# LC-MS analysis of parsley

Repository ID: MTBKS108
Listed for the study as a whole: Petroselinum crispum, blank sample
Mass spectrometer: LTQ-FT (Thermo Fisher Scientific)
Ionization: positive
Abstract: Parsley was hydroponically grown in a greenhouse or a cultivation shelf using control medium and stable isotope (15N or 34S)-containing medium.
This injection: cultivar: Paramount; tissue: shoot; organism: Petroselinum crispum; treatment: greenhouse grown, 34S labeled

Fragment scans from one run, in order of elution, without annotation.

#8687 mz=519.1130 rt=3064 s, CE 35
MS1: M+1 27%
+++, 40-100%: 271.0628. +, 0-10%: 433.0433, 475.1514.

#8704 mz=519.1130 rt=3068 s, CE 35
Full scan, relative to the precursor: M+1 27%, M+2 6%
+++, 40-100%: 271.0963. +, 0-10%: 433.0950.

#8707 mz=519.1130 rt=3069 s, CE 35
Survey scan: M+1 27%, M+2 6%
+++, 40-100%: 271.0570, 272.0490. +, 0-10%: 433.0488, 434.0655.

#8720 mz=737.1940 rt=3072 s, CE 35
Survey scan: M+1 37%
+++, 40-100%: 271.0801, 519.0610. +, 0-10%: 313.0659, 433.0671, 475.1223, 489.2986, 501.2217, 605.0706, 651.1263, 719.2615.

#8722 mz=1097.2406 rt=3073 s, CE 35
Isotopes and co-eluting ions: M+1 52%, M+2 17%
+++, 40-100%: 818.5088, 877.4514, 904.2357, 921.2246, 922.2075, 1053.5203, 1079.7621. ++, 10-40%: 802.8285, 822.3597, 843.6252, 847.0764, 1042.9214, 1052.4250, 1064.4294.

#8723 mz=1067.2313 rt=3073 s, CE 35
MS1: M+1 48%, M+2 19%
+++, 40-100%: 620.0103, 847.6895, 886.6421, 913.1357, 932.2268, 1037.0312, 1049.3480. ++, 10-40%: 705.2759, 751.1694, 829.1064, 904.3032, 934.5922, 1001.3092, 1022.5272.

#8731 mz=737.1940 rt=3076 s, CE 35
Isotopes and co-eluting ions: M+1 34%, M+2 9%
+++, 40-100%: 271.0635, 519.0772. +, 0-10%: 313.1731, 433.0602, 471.1725, 475.0995, 489.1080, 501.0818, 605.0676, 651.0989, 719.0782.

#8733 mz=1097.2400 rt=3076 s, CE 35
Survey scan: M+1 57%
+++, 40-100%: 572.6636, 934.5823, 973.0715, 1046.3650, 1052.4299, 1053.5101, 1078.7000. ++, 10-40%: 898.1946, 922.1682, 927.1815, 935.4364, 965.4802, 1042.4451, 1060.4435.

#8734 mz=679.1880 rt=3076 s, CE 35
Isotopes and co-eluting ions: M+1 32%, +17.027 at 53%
+++, 40-100%: 271.1548, 522.2152, 647.2407, 661.2463. ++, 10-40%: 413.2824, 490.1489, 502.6577, 571.2726, 603.0999, 628.3962, 629.2635, 635.8400, 643.0657, 660.2475.

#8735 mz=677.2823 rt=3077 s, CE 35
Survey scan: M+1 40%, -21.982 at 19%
+++, 40-100%: 659.0822. ++, 10-40%: 627.3578. +, 0-10%: 271.0973, 305.2308, 424.8311, 429.1553, 500.3262, 601.2654, 615.3417, 626.6202, 638.8255, 644.3763, 645.2712, 660.4759.

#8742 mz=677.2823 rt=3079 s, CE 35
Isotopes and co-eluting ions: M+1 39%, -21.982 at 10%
+++, 40-100%: 659.0494. ++, 10-40%: 627.0576, 645.2864. +, 0-10%: 271.0785, 305.0714, 385.1164, 447.2571, 500.3191, 501.2896, 616.2953, 633.3923, 640.3488, 641.3070, 644.2453.

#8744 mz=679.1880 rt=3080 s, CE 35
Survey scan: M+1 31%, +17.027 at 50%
+++, 40-100%: 647.1869. ++, 10-40%: 271.0723, 301.0650, 503.0488, 522.2748, 547.2967, 629.4143, 635.2396, 643.2310, 660.3290, 661.3212. +, 0-10%: 508.3024, 571.2028, 633.3857.

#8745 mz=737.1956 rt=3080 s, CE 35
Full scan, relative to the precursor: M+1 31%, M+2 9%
+++, 40-100%: 271.1064, 519.1357. +, 0-10%: 313.2329, 433.0859, 471.2330, 475.0506, 489.2045, 501.2399, 561.1264, 605.0923, 651.1223, 719.2349.

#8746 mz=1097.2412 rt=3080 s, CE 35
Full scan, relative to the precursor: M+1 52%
+++, 40-100%: 1053.7432. ++, 10-40%: 469.3005, 548.3942, 787.0987, 803.4307, 854.6281, 865.9365, 887.7506, 898.6823, 913.5226, 916.5773, 1009.1576, 1052.4780, 1079.5708.

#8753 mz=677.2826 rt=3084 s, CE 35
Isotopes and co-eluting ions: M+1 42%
+++, 40-100%: 659.3033. ++, 10-40%: 627.1535, 658.6508. +, 0-10%: 305.1910, 385.0962, 429.0925, 500.2822, 501.2186, 615.1132, 617.1607, 640.1850, 641.3106, 643.8093, 645.3144.

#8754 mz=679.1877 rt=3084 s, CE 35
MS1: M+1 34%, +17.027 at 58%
+++, 40-100%: 271.2067, 646.8239, 647.4948, 661.1713. ++, 10-40%: 309.3576, 490.3259, 522.2036, 547.1740, 592.8908, 611.4247, 629.1977, 635.4869, 643.3075, 660.0245.

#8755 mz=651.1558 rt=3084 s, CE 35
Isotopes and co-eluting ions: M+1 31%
+++, 40-100%: 271.0934, 272.1113, 520.1136. ++, 10-40%: 519.0931. +, 0-10%: 404.1753, 433.0987, 434.1783, 475.1035, 476.1948, 502.2109, 565.1179, 566.1668, 633.2731, 634.1809.

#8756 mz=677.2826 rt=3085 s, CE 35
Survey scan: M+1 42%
+++, 40-100%: 646.2352, 660.3317. ++, 10-40%: 546.1813, 616.2776, 628.3712, 633.3924, 634.1515, 659.4420. +, 0-10%: 305.3350, 306.3779, 389.0458, 492.3674, 586.1197, 661.3257.

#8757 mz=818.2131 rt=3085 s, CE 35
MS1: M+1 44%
+++, 40-100%: 271.0270, 519.0811. ++, 10-40%: 570.1619. +, 0-10%: 287.1209, 313.2413, 349.2144, 367.2118, 433.0489, 475.1825, 501.0027, 552.1535, 561.2435, 732.0286, 800.0617.

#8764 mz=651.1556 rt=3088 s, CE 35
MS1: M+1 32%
+++, 40-100%: 271.0438, 272.0848, 519.0911, 520.1219. +, 0-10%: 403.1497, 404.2126, 433.0725, 434.1590, 475.1061, 476.0607, 502.1779, 565.1006, 566.1155, 633.2730.

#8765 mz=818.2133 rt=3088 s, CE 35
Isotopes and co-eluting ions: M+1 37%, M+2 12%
+++, 40-100%: 271.0836, 519.0637. ++, 10-40%: 570.1868. +, 0-10%: 287.1396, 313.1137, 367.1123, 433.1053, 475.0664, 501.0441, 530.1436, 552.2029, 561.1407, 800.1322.

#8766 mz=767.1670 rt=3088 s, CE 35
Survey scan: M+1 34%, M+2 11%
+++, 40-100%: 301.0963, 635.1025. ++, 10-40%: 549.1474. +, 0-10%: 258.0984, 286.1075, 433.1853, 591.1983, 609.3236, 617.0268, 681.1497, 723.1247, 734.2307, 748.2049, 749.2818.

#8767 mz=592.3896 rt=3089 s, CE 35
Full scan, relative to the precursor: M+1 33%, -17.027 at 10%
+++, 40-100%: 191.1590, 279.3156, 556.2356, 564.4337. ++, 10-40%: 221.1119, 253.1377, 264.9789, 290.2233, 392.4193, 426.3828, 530.7340, 550.2891, 575.1180, 577.9429.

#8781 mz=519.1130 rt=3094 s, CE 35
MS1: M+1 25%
+++, 40-100%: 271.0898. +, 0-10%: 433.0739, 475.2053, 501.1763.

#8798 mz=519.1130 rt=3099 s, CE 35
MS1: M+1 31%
+++, 40-100%: 271.0160. +, 0-10%: 433.0421.

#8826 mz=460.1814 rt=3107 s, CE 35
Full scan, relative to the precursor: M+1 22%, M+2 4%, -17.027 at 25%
+++, 40-100%: 195.0292, 219.1352, 261.0662, 407.1460. ++, 10-40%: 303.1066, 389.1273, 406.4700, 424.8686, 442.9897. +, 0-10%: 191.0965, 231.0056, 236.9679, 285.2213, 442.2002.

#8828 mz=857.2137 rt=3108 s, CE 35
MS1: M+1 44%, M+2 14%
+++, 40-100%: 271.1271, 519.1241. +, 0-10%: 275.1245, 313.2239, 321.1542, 323.0764, 433.0587, 475.1818, 587.1013, 609.2409, 651.1539, 703.1996, 770.9361, 839.1014.

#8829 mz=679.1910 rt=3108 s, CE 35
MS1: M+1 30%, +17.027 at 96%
+++, 40-100%: 271.1065. ++, 10-40%: 593.1235. +, 0-10%: 464.4360, 473.0912, 501.0696, 503.3091, 519.1383, 522.1053, 634.9962, 643.3647, 646.3454, 647.1571, 660.3027, 661.3477.

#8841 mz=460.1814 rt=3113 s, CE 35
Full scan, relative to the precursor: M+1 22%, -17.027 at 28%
+++, 40-100%: 195.0279, 219.0594, 261.0609, 303.0948, 407.0770. ++, 10-40%: 388.9769, 425.0716, 442.9147. +, 0-10%: 177.9474, 236.9379, 285.1099, 406.2034, 424.2164, 442.3019.

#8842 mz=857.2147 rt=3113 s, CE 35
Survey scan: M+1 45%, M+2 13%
+++, 40-100%: 271.0247, 519.1263. +, 0-10%: 275.0205, 321.1739, 323.1582, 433.1294, 475.2356, 501.2200, 587.1407, 609.1678, 651.1788, 703.0788, 771.0263, 839.1129.

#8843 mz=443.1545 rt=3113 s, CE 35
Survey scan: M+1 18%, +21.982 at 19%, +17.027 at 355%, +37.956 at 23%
+++, 40-100%: 399.3479, 425.0562. ++, 10-40%: 253.0739, 268.0634, 283.1566, 383.1168, 397.3999, 398.3282, 425.6848. +, 0-10%: 136.9010, 265.2206, 309.0067, 353.3848, 407.3548.

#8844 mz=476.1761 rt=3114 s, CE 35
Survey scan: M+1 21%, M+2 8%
+++, 40-100%: 210.9633. ++, 10-40%: 170.0748, 319.0428, 440.9295, 459.1849. +, 0-10%: 146.9548, 155.0342, 178.9026, 223.1425, 266.1575, 301.1995, 405.1679, 422.9342, 458.4177.

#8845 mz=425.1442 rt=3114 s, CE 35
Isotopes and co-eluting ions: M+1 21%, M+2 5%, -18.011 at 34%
+++, 40-100%: 407.3475, 411.1779. ++, 10-40%: 243.9874, 260.8687, 281.1693, 292.3423, 299.2098, 323.2575, 334.9717, 339.2359, 355.4229, 393.9347, 397.3933, 409.0291.

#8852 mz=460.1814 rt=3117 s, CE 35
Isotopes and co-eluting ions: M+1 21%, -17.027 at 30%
+++, 40-100%: 195.1750, 218.9952, 261.1915, 303.1663, 406.8665. ++, 10-40%: 389.0718, 425.0969, 442.1610, 442.8846. +, 0-10%: 167.0905, 178.0260, 189.0738, 237.0040, 285.1699.

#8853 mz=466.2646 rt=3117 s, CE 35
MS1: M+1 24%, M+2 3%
+++, 40-100%: 258.9893, 294.9033, 422.3275. ++, 10-40%: 258.3211, 421.2183. +, 0-10%: 137.0318, 241.0157, 269.0173, 271.1841, 276.8486, 317.2643, 329.9803, 380.1385, 430.8981.

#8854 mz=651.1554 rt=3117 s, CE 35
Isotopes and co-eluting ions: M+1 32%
+++, 40-100%: 271.0962, 272.1000, 520.2195. ++, 10-40%: 519.1299. +, 0-10%: 403.2278, 404.2449, 433.0908, 434.1802, 475.1129, 476.2552, 565.0679, 566.1187, 633.2531, 634.2755.

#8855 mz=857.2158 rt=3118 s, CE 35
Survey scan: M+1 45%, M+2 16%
+++, 40-100%: 271.1273, 519.0850. +, 0-10%: 275.1147, 321.1292, 403.2646, 433.0419, 475.1555, 501.1317, 587.1514, 609.2873, 651.1783, 703.1535, 771.0799, 839.0474.

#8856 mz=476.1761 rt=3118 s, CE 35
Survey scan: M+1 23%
+++, 40-100%: 211.1098. ++, 10-40%: 170.0580, 179.0388, 319.1664, 441.1246, 459.1982. +, 0-10%: 155.0507, 193.1189, 265.9337, 301.1722, 405.2007, 422.4807, 423.1702, 458.4368.

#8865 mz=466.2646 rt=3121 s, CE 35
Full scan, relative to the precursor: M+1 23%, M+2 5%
+++, 40-100%: 258.9217, 295.0377. ++, 10-40%: 258.0912, 269.0325, 329.9764, 422.0586. +, 0-10%: 137.1503, 153.8270, 177.1784, 240.8763, 294.1140, 317.1904, 431.0652, 448.2017.

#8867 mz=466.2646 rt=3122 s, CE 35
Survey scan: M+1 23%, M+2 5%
+++, 40-100%: 259.9639, 294.9499, 296.0112, 423.1643, 449.2675. ++, 10-40%: 201.1116, 242.0074, 259.2350, 318.0912, 420.9275, 432.3396, 440.5095, 449.9723, 450.7373.

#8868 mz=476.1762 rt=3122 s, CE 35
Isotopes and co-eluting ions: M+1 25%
+++, 40-100%: 211.0587. ++, 10-40%: 169.9640, 319.1742, 440.9389, 459.1353. +, 0-10%: 146.9373, 154.9906, 179.0397, 193.1193, 265.9498, 301.1594, 405.1250, 423.2645, 458.3220.

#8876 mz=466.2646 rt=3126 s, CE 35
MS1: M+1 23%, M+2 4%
+++, 40-100%: 294.9923, 422.2194. ++, 10-40%: 259.3170, 448.1114, 449.4065. +, 0-10%: 137.1732, 169.0652, 179.1494, 298.9375, 317.3304, 358.3701, 380.3563, 411.3861, 421.2726.

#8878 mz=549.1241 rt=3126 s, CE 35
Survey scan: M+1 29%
+++, 40-100%: 301.0836. +, 0-10%: 463.0042.

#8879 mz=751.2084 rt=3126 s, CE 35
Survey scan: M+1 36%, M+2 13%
+++, 40-100%: 271.0642, 519.0819. +, 0-10%: 313.2206, 433.0239, 475.1841, 485.2274, 501.0748, 503.3022, 665.1663, 732.6849, 733.3486.

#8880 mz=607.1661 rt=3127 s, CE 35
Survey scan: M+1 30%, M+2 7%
+++, 40-100%: 271.0496, 475.1364. +, 0-10%: 403.2562, 457.2636.

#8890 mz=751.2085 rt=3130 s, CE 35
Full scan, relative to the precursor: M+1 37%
+++, 40-100%: 271.0490, 519.0826. +, 0-10%: 313.1143, 433.1212, 475.2094, 485.2731, 501.1122, 503.1954, 665.1696, 733.0771.

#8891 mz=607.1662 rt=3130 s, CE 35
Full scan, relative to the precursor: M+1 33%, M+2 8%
+++, 40-100%: 271.0992, 475.1147. +, 0-10%: 403.2228, 457.1433.

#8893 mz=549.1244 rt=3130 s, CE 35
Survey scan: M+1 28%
+++, 40-100%: 301.0756. +, 0-10%: 463.0181.

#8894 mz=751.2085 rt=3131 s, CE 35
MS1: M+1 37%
+++, 40-100%: 271.0681, 519.0735, 520.0997. ++, 10-40%: 272.0988. +, 0-10%: 433.0508, 434.1073, 475.1609, 476.1896, 503.1950, 504.1741, 665.0916, 666.1096, 733.3440, 734.2411.

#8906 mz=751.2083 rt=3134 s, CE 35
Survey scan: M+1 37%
+++, 40-100%: 271.1125, 519.0859. +, 0-10%: 313.0369, 433.1411, 475.1409, 501.1525, 503.2528, 665.0965, 733.2217.

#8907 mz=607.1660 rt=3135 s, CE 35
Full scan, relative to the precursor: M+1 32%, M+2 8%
+++, 40-100%: 271.0530, 475.0957. +, 0-10%: 313.1120, 403.1872, 457.1487.

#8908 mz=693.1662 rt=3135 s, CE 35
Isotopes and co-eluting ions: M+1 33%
+++, 40-100%: 271.0225. ++, 10-40%: 519.1139, 607.1286. +, 0-10%: 313.1977, 433.1185, 445.1721, 475.1867, 501.2032, 649.1375, 675.1938.

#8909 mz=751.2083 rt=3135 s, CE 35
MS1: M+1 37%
+++, 40-100%: 271.0773, 519.1218, 520.1337. ++, 10-40%: 272.1035. +, 0-10%: 433.0504, 434.1250, 475.0879, 476.2295, 503.1746, 504.2568, 665.0130, 666.1526, 733.1154, 734.1487.

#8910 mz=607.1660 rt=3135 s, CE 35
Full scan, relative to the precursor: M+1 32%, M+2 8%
+++, 40-100%: 271.0486, 272.0920, 476.1288. ++, 10-40%: 475.2665. +, 0-10%: 314.1243, 403.4312, 404.1844, 458.1302.

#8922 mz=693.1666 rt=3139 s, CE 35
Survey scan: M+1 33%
+++, 40-100%: 271.0813. ++, 10-40%: 519.1102, 607.0966. +, 0-10%: 313.2734, 405.2145, 433.0618, 445.2647, 475.1838, 501.2939, 649.1884, 674.7781, 675.4160.

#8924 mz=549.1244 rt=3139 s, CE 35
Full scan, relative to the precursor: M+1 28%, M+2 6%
+++, 40-100%: 301.0715. +, 0-10%: 463.0475.

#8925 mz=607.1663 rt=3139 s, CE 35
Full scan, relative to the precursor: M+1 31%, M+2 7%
+++, 40-100%: 271.0231, 272.1755, 476.1403. ++, 10-40%: 475.2806. +, 0-10%: 403.3085, 404.1869, 457.4717, 458.1783.

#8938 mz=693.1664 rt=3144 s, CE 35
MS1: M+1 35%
+++, 40-100%: 271.0804. ++, 10-40%: 519.1053, 607.0628. +, 0-10%: 313.1782, 405.0820, 433.1957, 445.1469, 475.2180, 501.2250, 649.1810, 675.2314.

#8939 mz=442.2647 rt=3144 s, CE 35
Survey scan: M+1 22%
+++, 40-100%: 292.9129, 294.9084, 424.4055. ++, 10-40%: 259.0927, 262.9563, 292.1671, 367.9207, 423.4236, 425.3266. +, 0-10%: 162.9522, 164.9633, 282.2067, 396.4315, 415.2949.

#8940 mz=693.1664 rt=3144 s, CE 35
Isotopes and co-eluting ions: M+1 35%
+++, 40-100%: 271.0468. ++, 10-40%: 519.1092, 607.1152. +, 0-10%: 272.0903, 313.2596, 405.1517, 433.0345, 445.1523, 475.1822, 501.1660, 520.1435, 608.1363, 649.0701, 675.0920.
